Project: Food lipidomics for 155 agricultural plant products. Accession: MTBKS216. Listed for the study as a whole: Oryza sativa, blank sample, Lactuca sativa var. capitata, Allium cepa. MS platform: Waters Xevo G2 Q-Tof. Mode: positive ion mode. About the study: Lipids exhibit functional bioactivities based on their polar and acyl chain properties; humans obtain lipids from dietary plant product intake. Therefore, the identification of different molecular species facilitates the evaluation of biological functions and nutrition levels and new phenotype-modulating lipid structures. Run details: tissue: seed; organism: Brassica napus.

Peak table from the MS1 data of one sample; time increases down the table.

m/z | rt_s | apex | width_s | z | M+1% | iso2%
810.7430 | 746 | 4.3e2 | 4 | - | - | -
1049.0135 | 747 | 9.1e2 | 5 | - | - | -
293.1701 | 747 | 6.3e2 | 5 | - | - | -
1102.0196 | 747 | 4.9e2 | 5 | - | - | -
421.3278 | 747 | 4.8e2 | 7 | - | - | -
1010.8812 | 747 | 3.4e2 | 6 | - | - | -
1059.9999 | 748 | 1.5e3 | 6 | - | - | -
1089.0076 | 748 | 8.1e2 | 9 | - | - | -
1101.0417 | 748 | 8.7e2 | 4 | - | - | -
1045.8371 | 748 | 6.1e2 | 6 | - | - | -
449.3275 | 748 | 5.1e2 | 6 | - | - | -
1089.0487 | 748 | 3.6e2 | 6 | - | - | -
1012.9299 | 748 | 3.4e2 | 6 | - | - | -
1116.0188 | 749 | 4.8e2 | 8 | - | - | -
259.1876 | 749 | 4.4e2 | 7 | - | - | -
1101.0113 | 749 | 4.0e2 | 8 | - | - | -
327.0043 | 749 | 3.6e2 | 5 | - | - | -
796.7201 | 749 | 3.3e2 | 3 | - | - | -
1065.9144 | 749 | 1.8e3 | 6 | 1 | 73 | 43
279.1557 | 749 | 1.1e3 | 5 | - | - | -
1161.0853 | 749 | 8.0e2 | 5 | - | - | -
405.2672 | 749 | 3.7e2 | 5 | - | - | -
1176.0800 | 749 | 3.5e2 | 5 | - | - | -
1034.9507 | 750 | 5.9e2 | 3 | 1 | 51 | -
244.1898 | 750 | 4.4e2 | 3 | - | - | -
199.1741 | 750 | 4.4e2 | 7 | - | - | -
1133.0360 | 750 | 4.2e2 | 8 | - | - | -
1058.9895 | 750 | 1.5e3 | 12 | - | - | -
1014.9582 | 750 | 6.6e2 | 3 | - | - | -
1162.0718 | 750 | 6.1e2 | 6 | - | - | -
477.3723 | 750 | 5.8e2 | 6 | - | - | -
400.3529 | 750 | 4.3e2 | 5 | - | - | -
794.7035 | 751 | 4.5e2 | 6 | - | - | -
293.1925 | 751 | 8.5e2 | 4 | - | - | -
418.2441 | 751 | 6.9e2 | 5 | - | - | -
171.1313 | 751 | 5.8e2 | 12 | - | - | -
1115.0399 | 751 | 5.4e2 | 8 | - | - | -
207.1589 | 751 | 4.9e2 | 3 | - | - | -
1012.9157 | 752 | 1.5e3 | 3 | - | - | -
1010.9044 | 752 | 1.1e3 | 5 | - | - | -
167.0346 | 752 | 6.0e2 | 5 | - | - | -
986.9124 | 752 | 5.8e2 | 3 | - | - | -
1021.0069 | 752 | 4.2e2 | 6 | - | - | -
399.3451 | 753 | 1.6e3 | 16 | - | - | -
1020.9584 | 753 | 9.7e2 | 6 | - | - | -
1015.9563 | 753 | 4.4e2 | 3 | - | - | -
1089.0270 | 753 | 3.8e2 | 4 | - | - | -
519.2900 | 753 | 3.5e2 | 10 | - | - | -
151.0930 | 753 | 7.4e2 | 4 | - | - | -
824.7600 | 753 | 4.1e2 | 4 | - | - | -
485.4317 | 753 | 3.7e2 | 4 | - | - | -
235.1657 | 753 | 3.3e2 | 6 | - | - | -
190.9587 | 754 | 1.7e3 | 4 | - | - | -
199.1700 | 754 | 6.5e2 | 8 | - | - | -
1065.9160 | 755 | 9.7e2 | 3 | - | - | -
1060.0056 | 755 | 6.1e2 | 4 | - | - | -
193.1414 | 755 | 1.0e3 | 5 | - | - | -
1019.9617 | 755 | 7.4e2 | 4 | - | - | -
796.7396 | 755 | 5.6e2 | 6 | - | - | -
808.7482 | 755 | 5.4e2 | 4 | - | - | -
836.7673 | 755 | 4.9e2 | 5 | - | - | -
1058.9672 | 755 | 4.4e2 | 5 | - | - | -
293.1755 | 755 | 4.4e2 | 6 | - | - | -
229.2007 | 755 | 3.8e2 | 7 | - | - | -
164.9565 | 755 | 3.7e2 | 7 | - | - | -
171.1497 | 756 | 1.4e3 | 17 | - | - | -
371.3082 | 756 | 1.0e3 | 5 | - | - | -
822.7270 | 756 | 4.9e2 | 4 | - | - | -
127.1134 | 756 | 3.4e2 | 9 | - | - | -
226.1811 | 756 | 8.0e2 | 4 | - | - | -
327.0787 | 756 | 7.8e2 | 3 | - | - | -
207.1564 | 756 | 5.8e2 | 5 | - | - | -
421.3159 | 756 | 4.8e2 | 3 | - | - | -
328.2696 | 756 | 3.4e2 | 6 | - | - | -
1097.0082 | 757 | 9.4e2 | 7 | - | - | -
449.3339 | 757 | 7.9e2 | 8 | - | - | -
182.1901 | 757 | 6.2e2 | 5 | - | - | -
504.3154 | 757 | 4.7e2 | 2 | - | - | -
1066.9267 | 757 | 4.0e2 | 4 | - | - | -
198.1605 | 757 | 3.8e2 | 9 | - | - | -
151.0978 | 758 | 8.5e2 | 7 | - | - | -
1047.9783 | 758 | 8.4e2 | 3 | - | - | -
1049.9026 | 758 | 7.5e2 | 2 | - | - | -
400.3450 | 758 | 6.3e2 | 2 | - | - | -
1013.9242 | 758 | 6.1e2 | 5 | 1 | 82 | -
167.0335 | 758 | 6.1e2 | 3 | - | - | -
444.4062 | 758 | 5.4e2 | 2 | - | - | -
107.0708 | 758 | 4.3e2 | 3 | - | - | -
822.7519 | 758 | 4.1e2 | 5 | - | - | -
309.2266 | 758 | 6.5e2 | 10 | - | - | -
416.3674 | 758 | 5.4e2 | 5 | - | - | -
114.0956 | 758 | 4.4e2 | 2 | - | - | -
1018.9541 | 758 | 6.6e2 | 3 | - | - | -
171.1033 | 758 | 3.6e2 | 2 | - | - | -
346.2775 | 758 | 3.4e2 | 2 | - | - | -
427.3747 | 758 | 1.7e3 | 20 | - | - | -
338.3393 | 758 | 5.1e2 | 8 | - | - | -
1087.0052 | 759 | 8.4e2 | 1 | - | - | -
165.1091 | 759 | 5.5e2 | 2 | - | - | -
329.0043 | 759 | 4.3e2 | 4 | - | - | -
1065.9434 | 759 | 4.1e2 | 3 | - | - | -
1010.8939 | 759 | 8.0e2 | 2 | - | - | -
327.0090 | 759 | 5.6e2 | 2 | - | - | -
139.0476 | 759 | 5.0e2 | 1 | - | - | -
111.0943 | 759 | 6.8e2 | 1 | - | - | -
1098.0232 | 759 | 6.4e2 | 6 | - | - | -
1051.9736 | 759 | 3.9e2 | 2 | - | - | -
517.2981 | 759 | 3.5e2 | 5 | - | - | -
420.3194 | 759 | 1.7e3 | 12 | - | - | -
156.1120 | 759 | 5.7e2 | 7 | - | - | -
1112.0268 | 759 | 5.0e2 | 2 | - | - | -
796.7241 | 759 | 3.5e2 | 3 | - | - | -
237.1696 | 760 | 6.5e2 | 9 | - | - | -
230.2474 | 760 | 4.0e2 | 3 | - | - | -
117.0948 | 760 | 3.6e2 | 3 | - | - | -
244.1925 | 760 | 3.4e2 | 3 | - | - | -
428.3741 | 760 | 8.0e2 | 3 | - | - | -
441.2937 | 760 | 6.5e2 | 5 | - | - | -
267.1446 | 760 | 4.6e2 | 3 | - | - | -
151.0969 | 760 | 8.3e2 | 4 | - | - | -
1072.9934 | 760 | 6.3e2 | 3 | - | - | -
293.1769 | 760 | 5.7e2 | 1 | - | - | -
1046.9789 | 760 | 9.6e2 | 2 | - | - | -
433.3311 | 760 | 6.0e2 | 4 | - | - | -
144.9801 | 760 | 4.0e2 | 1 | - | - | -
171.1305 | 761 | 4.6e2 | 3 | - | - | -
101.0598 | 761 | 3.2e2 | 1 | - | - | -
228.1970 | 761 | 1.5e3 | 4 | - | - | -
1012.9272 | 761 | 6.3e2 | 2 | - | - | -
418.2305 | 761 | 4.0e2 | 3 | - | - | -
310.2318 | 761 | 5.1e2 | 3 | - | - | -
517.2847 | 761 | 3.7e2 | 5 | - | - | -
1113.0108 | 762 | 5.2e2 | 2 | - | - | -
230.2431 | 762 | 4.7e2 | 2 | - | - | -
102.0925 | 762 | 4.5e2 | 5 | - | - | -
312.3590 | 762 | 4.2e2 | 2 | - | - | -
111.0916 | 762 | 5.7e2 | 6 | - | - | -
413.2549 | 762 | 5.4e2 | 3 | - | - | -
193.1376 | 762 | 1.1e3 | 1 | - | - | -
427.3769 | 762 | 1.0e3 | 2 | - | - | -
166.9568 | 762 | 5.4e2 | 2 | - | - | -
444.3986 | 762 | 4.7e2 | 2 | - | - | -
400.3508 | 762 | 4.6e2 | 2 | - | - | -
205.0852 | 762 | 3.9e2 | 2 | - | - | -
478.3619 | 762 | 3.7e2 | 2 | - | - | -
433.3251 | 762 | 3.4e2 | 3 | - | - | -
441.3019 | 763 | 9.0e2 | 2 | - | - | -
293.1834 | 763 | 6.7e2 | 3 | - | - | -
195.1270 | 763 | 5.6e2 | 3 | - | - | -
171.1292 | 763 | 7.0e2 | 2 | - | - | -
237.1697 | 763 | 5.7e2 | 2 | - | - | -
163.1310 | 763 | 3.9e2 | 2 | - | - | -
182.1921 | 763 | 3.6e2 | 2 | - | - | -
111.0939 | 763 | 3.5e2 | 3 | - | - | -
1097.0138 | 763 | 3.3e2 | 3 | - | - | -
267.1480 | 763 | 4.2e2 | 3 | - | - | -
167.0356 | 763 | 3.7e2 | 5 | - | - | -
139.0412 | 763 | 3.6e2 | 5 | - | - | -
413.2704 | 763 | 1.1e3 | 2 | - | - | -
338.3462 | 763 | 4.9e2 | 2 | - | - | -
519.2853 | 763 | 3.7e2 | 1 | - | - | -
427.3709 | 764 | 8.8e2 | 1 | - | - | -
144.9846 | 764 | 6.2e2 | 3 | - | - | -
116.1076 | 764 | 4.3e2 | 1 | - | - | -
397.2917 | 764 | 3.3e2 | 1 | - | - | -
198.1612 | 764 | 5.7e2 | 2 | - | - | -
123.9321 | 764 | 5.1e2 | 3 | - | - | -
399.3554 | 764 | 7.8e2 | 2 | - | - | -
371.3107 | 765 | 6.7e2 | 4 | - | - | -
117.0902 | 765 | 4.4e2 | 4 | - | - | -
142.9401 | 765 | 3.9e2 | 2 | - | - | -
372.3217 | 765 | 3.3e2 | 2 | - | - | -
413.2638 | 765 | 6.9e2 | 2 | - | - | -
986.8982 | 765 | 4.5e2 | 2 | - | - | -
151.0956 | 766 | 7.5e2 | 4 | - | - | -
1071.0172 | 766 | 5.8e2 | 3 | - | - | -
399.3468 | 766 | 1.0e3 | 5 | - | - | -
449.3377 | 766 | 5.1e2 | 3 | - | - | -
441.2935 | 766 | 4.3e2 | 3 | - | - | -
199.1722 | 766 | 4.7e2 | 2 | - | - | -
401.2174 | 766 | 3.3e2 | 4 | - | - | -
449.3553 | 766 | 4.4e2 | 3 | - | - | -
267.1429 | 767 | 4.9e2 | 3 | - | - | -
102.0912 | 767 | 7.3e2 | 2 | - | - | -
207.1570 | 767 | 5.6e2 | 4 | - | - | -
237.1728 | 767 | 5.5e2 | 8 | - | - | -
139.1218 | 767 | 4.5e2 | 2 | - | - | -
418.2437 | 767 | 4.0e2 | 2 | - | - | -
164.9621 | 767 | 3.7e2 | 2 | - | - | -
309.2241 | 767 | 6.8e2 | 5 | - | - | -
226.1844 | 767 | 4.6e2 | 5 | - | - | -
251.1831 | 768 | 1.6e3 | 4 | - | - | -
182.1899 | 768 | 4.8e2 | 2 | - | - | -
293.1696 | 768 | 4.0e2 | 3 | - | - | -
119.0905 | 768 | 7.7e2 | 1 | - | - | -
156.1125 | 768 | 5.8e2 | 7 | - | - | -
327.0725 | 768 | 5.2e2 | 2 | - | - | -
450.3389 | 768 | 3.8e2 | 4 | - | - | -
163.1339 | 769 | 5.1e2 | 3 | - | - | -
414.2572 | 769 | 4.2e2 | 2 | - | - | -
